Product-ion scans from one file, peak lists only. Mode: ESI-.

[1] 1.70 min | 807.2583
Product m/z,Int.
78.9579,326
84.9459,39
92.9269,123
94.9242,100
96.9589,76
96.9681,96
134.0457,68
147.0444,214
164.0709,999
165.0751,45
236.9740,45
301.0275,100
304.8767,35
346.8845,35
351.1333,182

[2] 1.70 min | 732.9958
Product m/z,Int.
78.9576,924
89.0230,163
92.9269,337
94.9242,245
96.9589,186
96.9681,216
134.0457,242
147.0447,290
164.0706,999
222.0317,168
301.0107,265
315.9594,107
384.8256,352
398.1785,141
431.9688,106
504.4581,122

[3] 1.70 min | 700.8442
Product m/z,Int.
78.9576,653
92.9269,333
94.9242,173
96.9589,140
96.9681,152
134.0457,168
147.0447,84
164.0707,341
292.8110,549
301.0219,187
309.8152,545
310.8199,264
324.7983,999
332.8049,93
349.8089,211
384.8175,113
434.7483,208
441.5215,68
451.7543,402
534.8878,76
535.8719,238
631.7127,77

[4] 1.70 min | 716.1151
Product m/z,Int.
72.0077,92
78.9576,781
92.9269,308
94.9242,223
96.9210,164
96.9589,119
96.9681,214
116.9270,93
134.0457,246
147.0447,178
164.0708,999
176.9098,165
214.2645,88
222.0275,345
260.8882,109
293.0756,87
301.0275,222
321.3760,80
336.8830,94
363.9701,272
394.8895,121
449.9773,150

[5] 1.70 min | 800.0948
Product m/z,Int.
72.0084,76
78.9577,517
92.9269,258
94.9242,134
96.9589,67
96.9681,70
134.0457,129
147.0447,247
164.0709,999
165.0751,68
187.1309,63
222.0281,131
260.8937,340
301.0051,189
304.0384,63
351.1331,65
405.1872,66
429.9423,143
456.8174,77

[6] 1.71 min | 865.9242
Product m/z,Int.
78.9577,289
92.9269,133
104.0764,57
117.1186,52
127.0496,60
134.0474,71
147.0447,186
164.0710,999
206.0315,60
222.0281,183
301.0107,159
351.1331,151
434.7483,76
451.7553,122
526.7351,62
529.5496,63

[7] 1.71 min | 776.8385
Product m/z,Int.
78.9577,999
92.9269,406
94.9242,396
96.9589,219
96.9681,242
103.0547,93
134.0457,305
147.0428,191
164.0709,791
216.8705,133
222.0281,219
272.9533,111
292.8118,105
301.0051,381
309.8164,121
380.8052,119
384.8175,189
435.2743,132

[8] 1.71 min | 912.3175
Product m/z,Int.
72.0077,37
78.9577,137
92.9269,87
94.9242,45
129.8914,39
147.0446,190
164.0710,999
165.0751,51
301.0107,71
351.1344,218

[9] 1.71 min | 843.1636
Product m/z,Int.
78.9580,402
92.9269,296
94.9232,253
134.0457,139
147.0447,173
164.0710,999
165.0751,78
210.9269,88
222.0281,206
224.0269,116
246.0748,87
292.8118,229
301.0107,201
309.8105,302
324.7986,173
327.0727,90
351.1331,112
412.7695,122
511.4382,90
558.8940,93
594.6817,82

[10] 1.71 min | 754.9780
Product m/z,Int.
78.9578,999
92.9269,270
94.9242,152
96.9681,169
134.0457,334
147.0447,119
158.9251,269
164.0713,753
164.8977,80
222.0281,137
256.8728,162
272.9533,116
292.8064,87
300.8202,187
301.0275,259
322.8468,170
324.7986,129
363.9701,122
384.8175,124
408.0125,158
487.9436,162
527.2806,95

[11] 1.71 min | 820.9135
Product m/z,Int.
72.0084,167
78.9576,766
92.9269,256
94.9242,171
134.0457,198
147.0428,204
164.0705,999
222.0281,143
292.8118,130
301.0275,350
309.8164,208
324.7986,133
800.0468,127

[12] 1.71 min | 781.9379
Product m/z,Int.
59.9608,136
78.9578,999
84.8653,123
92.9269,378
94.9242,279
96.9691,274
134.0457,240
147.0447,204
164.0711,992
222.0281,229
269.2540,130
301.0331,212
538.1564,138
735.2299,158

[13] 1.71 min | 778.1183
Product m/z,Int.
54.9082,91
78.9577,602
92.9269,305
94.9232,173
96.9691,181
147.0428,142
164.0712,999
260.8939,524
301.0219,304
429.9423,163
764.0433,99

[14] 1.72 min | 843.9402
Product m/z,Int.
59.0132,67
78.9577,378
92.9269,180
94.9242,234
134.0457,192
147.0447,130
164.0711,999
165.0729,148
178.8248,70
222.0281,144
224.0269,90
246.0748,123
292.8118,214
301.0107,198
309.8098,302
310.8199,111
324.7986,136
351.1331,85
411.7630,129
412.7695,114
450.8804,69
558.8940,71

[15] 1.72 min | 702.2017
Product m/z,Int.
72.0077,35
78.9579,255
92.9269,100
94.9242,70
96.9681,93
134.0457,43
147.0430,226
164.0713,999
165.0729,63
230.8566,34
246.0748,47
292.8118,35
300.9995,60
309.8105,33
324.7986,80
351.1346,161

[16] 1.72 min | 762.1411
Product m/z,Int.
66.9452,48
72.0077,91
74.9706,45
78.9579,469
92.9269,117
94.9242,132
96.9589,80
96.9681,82
147.0428,208
164.0710,999
165.0729,137
210.9993,60
224.0269,107
246.0706,62
300.9995,86
301.0331,100
306.0114,100
315.8750,48
336.6840,50
351.1331,80
374.0672,52
493.0750,62

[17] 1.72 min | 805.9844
Product m/z,Int.
61.9876,99
71.9094,90
78.9576,999
92.9269,302
94.9232,154
96.9599,99
96.9681,154
134.0457,216
147.0447,127
164.0707,849
191.8232,121
301.0163,417
301.0499,111
429.9997,108
463.3860,96

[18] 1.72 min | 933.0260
Product m/z,Int.
78.9577,999
92.9269,576
94.9242,271
134.0457,490
147.0428,516
164.0711,926
301.0219,605
372.7890,466
567.2271,274
879.2053,319

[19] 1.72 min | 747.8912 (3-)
Product m/z,Int.
164.0708,478
186.8646,325
198.9161,323
238.9087,265
240.9265,564
262.9087,531
282.0379,297
301.0275,178
312.9485,261
332.8048,365
347.8993,196
401.9918,666
424.9712,217
444.0020,286
529.9423,626
581.8922,320
582.8880,318
585.0544,162
613.8784,181
628.0475,999
631.8981,399
649.9085,340

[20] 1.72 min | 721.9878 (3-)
Product m/z,Int.
158.9251,104
164.0711,466
222.0281,130
290.8159,402
301.0219,193
307.8181,262
308.8235,139
322.8032,479
322.8468,167
324.7986,99
332.8046,489
349.8019,226
350.8155,266
371.7865,113
424.8019,106
442.7791,100
456.7336,163
460.7948,113
473.7387,433
491.7495,220
556.8987,999
558.8656,257

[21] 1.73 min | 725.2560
Product m/z,Int.
72.0078,52
78.9579,142
92.9268,77
96.9681,32
147.0431,276
164.0713,999
165.0729,42
292.8102,101
309.8121,63
310.8199,49
324.7999,150
351.1336,108

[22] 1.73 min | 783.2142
Product m/z,Int.
72.0084,46
78.9577,175
92.9269,97
94.9242,32
96.9681,44
134.0474,38
147.0450,156
164.0711,999
165.0751,34
222.0281,302
300.9939,53
301.0331,57
351.1314,129
712.1394,35

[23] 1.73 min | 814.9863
Product m/z,Int.
78.9578,999
92.9269,462
94.9242,413
96.9589,179
96.9681,332
134.0474,161
147.0447,198
164.0709,894
180.9068,175
198.8047,177
238.9087,312
244.8116,168
260.8927,159
262.9129,417
280.8619,282
301.0051,328
301.0331,230
301.9942,151
529.9423,317

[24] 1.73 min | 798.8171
Product m/z,Int.
61.0035,91
78.9577,819
92.9269,351
94.9242,422
96.9681,224
134.0457,167
147.0447,161
152.0240,103
164.0711,999
165.0751,120
222.0281,210
236.8644,120
237.0876,125
301.0051,283
436.7991,99
451.7553,146
491.5856,104

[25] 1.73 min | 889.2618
Product m/z,Int.
72.0077,90
78.9577,241
92.9269,127
94.9242,114
96.9691,86
147.0456,254
164.0710,999
301.0331,81
351.1331,184
697.7932,64

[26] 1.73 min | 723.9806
Product m/z,Int.
78.9578,161
92.9272,78
94.9242,56
96.9691,30
134.0457,30
147.0447,37
164.0711,162
292.8116,577
301.0051,41
309.8111,423
310.8205,220
324.7992,999
327.8233,36
342.8079,30
351.8264,41
352.8274,55
381.8284,33
426.8582,42
558.8956,353
559.9024,46

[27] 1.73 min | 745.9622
Product m/z,Int.
61.9876,87
78.9577,999
92.9269,274
94.9242,202
96.9589,106
134.0455,397
147.0428,91
158.9230,122
164.0711,359
201.0504,97
230.8518,540
247.8580,187
292.8118,182
301.0107,221
324.7986,281
332.8050,875
347.8993,336
349.8089,358
350.8155,175
424.7925,152
581.8922,198
676.5818,94

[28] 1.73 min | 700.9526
Product m/z,Int.
78.9578,558
92.9268,235
94.9232,109
96.9589,87
96.9681,157
134.0457,194
147.0447,86
164.0711,503
230.8528,64
292.8116,503
301.0331,118
309.8113,514
310.8177,257
324.7990,999
332.8049,150
349.8019,145
351.1331,78
352.8345,63
403.8334,69
434.7483,142
451.7552,322
535.8693,272

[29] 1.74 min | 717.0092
Product m/z,Int.
78.9576,582
92.9269,181
94.9242,225
96.9589,146
96.9691,118
134.0457,194
146.8955,63
147.0447,256
164.0708,999
165.0729,108
176.9098,178
222.0281,182
224.0269,93
260.8882,91
280.8619,196
301.0163,251
312.9545,73
363.9701,185
394.8895,126
449.9773,233
467.7207,79
551.9246,166

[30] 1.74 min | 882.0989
Product m/z,Int.
78.9577,429
92.9269,263
94.9242,138
96.9681,144
134.0457,109
147.0447,215
164.0709,999
222.0317,159
260.8927,134
301.0163,383
347.2871,107
351.1331,150
570.5775,112

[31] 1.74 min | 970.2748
Product m/z,Int.
78.9577,165
90.8598,48
92.9269,90
94.9242,67
96.9599,46
96.9681,46
147.0447,220
164.0709,999
184.8788,48
222.0281,305
301.0107,155
351.1331,198
474.3826,51
526.1775,58

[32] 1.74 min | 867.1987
Product m/z,Int.
72.0084,74
73.0534,37
78.9577,188
92.9269,57
94.9232,58
134.0457,38
147.0446,255
164.0710,999
165.0751,64
224.0269,37
301.0107,78
306.0114,82
351.1345,137
434.7483,32
493.0750,102

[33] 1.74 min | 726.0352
Product m/z,Int.
72.0078,62
78.9579,121
92.9273,54
147.0447,252
164.0711,999
165.0730,82
351.1325,107

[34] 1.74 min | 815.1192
Product m/z,Int.
71.9179,105
78.9577,999
89.0240,125
92.9269,250
94.9242,257
96.9599,103
96.9681,240
134.0474,163
147.0447,180
164.0708,759
178.9635,134
222.0317,151
238.9087,296
260.8882,173
262.9084,337
279.0767,122
280.8619,271
360.0805,118
529.9423,247

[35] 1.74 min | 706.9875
Product m/z,Int.
78.9577,999
85.0090,80
92.9269,331
94.9242,220
96.9589,186
96.9681,237
134.0457,89
147.0447,97
158.9251,95
164.0711,365
170.0243,81
193.0037,73
198.9161,103
222.0281,108
240.9273,90
241.0116,150
301.0051,156
301.0387,91
317.0777,79
323.0337,101
344.8268,81
559.3339,78

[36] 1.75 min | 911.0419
Product m/z,Int.
78.9577,762
92.9269,461
94.0908,174
94.9232,326
134.0457,333
164.0704,999
292.8118,211
301.0219,672
332.7984,388
581.8922,277

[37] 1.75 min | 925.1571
Product m/z,Int.
78.9575,322
92.9269,136
94.9242,132
134.0457,91
147.0447,164
164.0708,999
165.0751,71
222.0317,275
301.0051,153
301.0443,112
363.9701,241

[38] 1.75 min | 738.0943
Product m/z,Int.
78.9575,233
92.9269,130
94.9242,86
96.9589,54
96.9681,95
116.9270,38
134.0457,80
141.0155,41
147.0445,156
164.0709,999
165.0751,52
176.9098,130
186.8235,35
222.0306,366
224.0269,37
301.0051,90
301.0443,66
306.0114,65
318.7267,38
351.1331,63
363.9710,251
386.9413,44

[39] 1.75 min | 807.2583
Product m/z,Int.
72.0077,45
78.9578,210
92.9269,69
94.9242,48
96.9681,41
134.0474,51
147.0444,185
164.0709,999
222.0281,35
301.0219,95
351.1348,166

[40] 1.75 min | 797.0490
Product m/z,Int.
61.9871,132
78.9577,937
92.9269,613
94.9242,403
96.9681,269
147.0447,232
164.0711,999
178.8504,139
212.8406,143
222.0317,198
224.2430,138
273.7247,141
301.0275,480
321.0608,142
326.0401,228
328.0592,253
363.9701,164
600.1367,134

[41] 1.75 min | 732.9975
Product m/z,Int.
78.9578,999
89.0230,160
92.9269,303
94.9242,297
96.9589,130
96.9681,172
121.8856,90
134.0457,111
147.0447,124
164.0710,939
222.0281,212
227.2211,103
300.8145,134
301.0219,349
322.8468,112
342.0256,94
344.8337,111
384.8175,367
605.4911,109

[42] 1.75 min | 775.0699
Product m/z,Int.
78.9576,999
92.9269,532
94.9242,480
96.9691,302
99.1307,167
126.8347,183
134.0457,245
147.0447,220
164.0711,891
167.0439,248
181.0584,220
222.0317,272
236.0642,251
301.0219,674
326.0401,373
328.0592,545

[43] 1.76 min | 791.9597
Product m/z,Int.
78.9575,999
89.0230,216
91.0116,161
92.9269,374
94.9242,287
96.9589,193
96.9681,255
134.0457,230
147.0447,312
164.0706,843
174.9508,168
222.0281,250
280.8619,278
301.0051,499
301.0443,208
313.9554,216
394.8895,202
505.2740,175

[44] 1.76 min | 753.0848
Product m/z,Int.
78.9578,999
92.9269,293
94.9242,370
96.9589,152
96.9681,299
128.0331,195
134.0457,179
137.9928,137
147.0447,137
164.0714,931
222.0281,226
237.0916,175
298.1882,125
301.0051,236
301.0387,175
306.0746,150
328.0592,163
344.8268,147

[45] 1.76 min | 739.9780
Product m/z,Int.
72.0077,117
78.9579,511
87.0074,64
92.9269,205
94.9242,164
96.9681,110
134.0457,71
147.0428,190
164.0712,999
165.0729,195
178.9069,82
222.0281,142
223.0331,56
224.0269,246
292.8118,107
300.9995,146
306.0114,119
309.8105,78
324.7986,115
365.9684,95

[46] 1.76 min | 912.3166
Product m/z,Int.
78.9579,151
92.9269,139
94.9232,44
96.9681,31
147.0449,222
147.0562,35
164.0712,999
165.0729,43
222.0281,37
301.0275,103
351.1331,212

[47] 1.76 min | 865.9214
Product m/z,Int.
64.0056,60
78.9577,287
84.0686,61
92.9269,174
94.9242,76
127.8699,70
134.0457,114
147.0447,199
164.0712,999
205.1076,63
222.0281,170
246.0748,71
289.1037,70
301.0275,192
346.0537,81
351.1331,116
363.1143,65
425.4795,64
451.7553,185
684.5294,70
689.8086,69

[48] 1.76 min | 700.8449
Product m/z,Int.
78.9577,609
92.9269,229
94.9242,153
96.9589,101
96.9681,128
134.0457,169
147.0447,73
164.0713,276
230.8528,89
292.8124,612
301.0219,171
309.8105,555
310.8199,245
324.7989,999
332.8049,71
349.8019,145
384.8175,63
434.7483,150
451.7578,365
534.8878,78
535.8719,203
590.0693,61

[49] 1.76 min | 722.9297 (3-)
Product m/z,Int.
164.0711,63
230.8566,33
290.8157,43
292.8113,359
301.0219,31
307.8181,36
309.8102,240
310.8195,102
322.8053,51
324.7987,429
332.8037,94
349.8075,57
350.8155,40
351.8268,49
426.8616,51
456.7336,34
473.7389,66
491.7377,31
556.9014,80
558.8952,999

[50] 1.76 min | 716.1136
Product m/z,Int.
78.9577,604
92.9269,325
94.9242,294
96.9210,123
96.9589,193
96.9681,176
134.0457,247
144.0292,78
147.0447,139
164.0709,999
165.0751,125
168.8146,71
176.9098,238
192.8857,79
222.0270,473
260.8927,117
280.8619,104
301.0331,173
363.9701,231
384.8256,88
394.8895,138
551.9246,87

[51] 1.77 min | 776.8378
Product m/z,Int.
78.9578,999
92.9269,258
94.9232,321
96.9691,139
134.0457,263
158.9251,207
164.0711,879
172.9094,92
222.0281,169
301.0163,329
309.8105,191
322.8468,113
408.0125,117

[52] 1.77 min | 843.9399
Product m/z,Int.
72.0084,83
78.9578,344
92.9269,214
94.9242,134
96.9681,85
134.0457,133
147.0447,185
164.0711,999
165.0729,94
224.0269,100
292.8118,230
301.0219,187
309.8143,378
324.7986,213
349.8019,83
351.1331,124
367.8168,94
402.8855,73
412.7695,162
555.0838,84
660.8410,115
760.9692,80

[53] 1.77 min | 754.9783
Product m/z,Int.
78.9577,999
92.9269,184
94.9232,134
96.9589,90
96.9681,147
134.0457,186
147.0447,185
158.9230,233
164.0713,672
222.0281,172
256.8728,132
272.9533,152
292.8118,88
300.8145,142
301.0051,142
301.0387,100
322.8468,188
324.7986,141
384.8256,135
408.0125,148
487.9436,86
589.9001,131

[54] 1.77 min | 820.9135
Product m/z,Int.
78.9577,520
92.9269,226
94.9242,211
134.0457,195
141.0155,112
147.0447,141
164.0710,999
172.1480,102
222.0317,133
258.1950,93
292.8118,187
301.0163,300
309.8164,228
324.7986,150

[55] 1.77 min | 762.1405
Product m/z,Int.
72.0077,49
78.9576,310
92.9269,123
94.9242,76
96.9589,70
96.9681,59
101.9628,48
134.0457,53
147.0443,211
150.1145,49
164.0711,999
165.0729,51
222.0281,59
246.0748,56
301.0219,154
306.0114,69
351.1331,56
384.7445,45
493.0750,67

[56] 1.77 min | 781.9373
Product m/z,Int.
78.9577,999
92.9269,578
94.9242,304
96.9589,190
96.9681,338
133.1011,149
134.0474,182
164.0711,659
222.0281,304
301.0275,411
324.8049,195
330.1035,159
604.4529,182
606.1155,176

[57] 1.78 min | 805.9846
Product m/z,Int.
78.9576,999
92.0096,116
92.9269,331
94.9242,176
94.9749,103
96.9599,141
96.9681,216
134.0457,149
164.0707,556
243.7337,117
262.9129,149
300.9995,276

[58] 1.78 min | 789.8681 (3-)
Product m/z,Int.
164.0702,999
222.0317,351
300.8202,290
301.0107,388
312.9485,312
328.0528,271
346.0537,586
372.7967,343
384.8175,557
402.8161,624
424.7925,284
429.9901,658
442.7691,262
504.7624,281
549.9532,252
633.8830,252
651.9052,410
654.3781,256
655.8722,308
673.8694,310
753.7866,258
1615.6960,241

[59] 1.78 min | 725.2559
Product m/z,Int.
72.0077,58
78.9577,287
92.9269,129
94.9242,43
96.9681,52
147.0443,260
164.0709,999
165.0751,49
198.9161,36
292.8109,214
301.0331,69
309.8152,116
310.8199,94
324.7983,343
325.8000,34
351.1331,102
558.9081,47
559.9024,34
606.8209,30

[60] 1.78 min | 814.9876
Product m/z,Int.
59.9170,148
78.9576,999
92.9269,238
94.9232,268
96.9691,162
134.0457,193
164.0704,639
180.9068,179
222.0281,164
224.0269,130
238.0823,164
238.9087,212
262.9084,523
301.0275,475
322.9340,164
529.9423,311

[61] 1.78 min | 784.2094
Product m/z,Int.
72.0084,45
78.9573,229
92.9269,100
94.9242,83
96.9589,52
96.9681,63
134.0457,77
147.0447,180
164.0708,999
165.0751,65
222.0317,108
280.0049,38
301.0275,101
351.1331,100
473.0102,37

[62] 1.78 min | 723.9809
Product m/z,Int.
78.9578,177
92.9269,104
94.9242,67
96.9681,56
134.0457,54
164.0714,133
230.8566,41
292.8112,724
301.0219,99
309.8101,426
310.8202,300
324.7546,39
324.7986,999
352.8345,42
365.8407,31
426.8582,61
558.8946,347
559.9024,44

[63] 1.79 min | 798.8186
Product m/z,Int.
78.9579,999
92.9269,203
94.9242,217
96.9681,176
133.9208,145
134.0457,495
164.0719,918
222.0317,334
236.8644,153
301.0107,323
301.0443,229
451.7553,213
564.6832,200

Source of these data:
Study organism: Rattus norvegicus
Mass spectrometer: Thermo Q Exactive HF-X Orbitrap
This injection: method: negative ion mode, reversed phase HSS T3; chromatography: Reversed phase; ACQUITY UPLC HSS T3 (100 x 2.1mm,1.8um); material: Rat H9C2 cell line
Project: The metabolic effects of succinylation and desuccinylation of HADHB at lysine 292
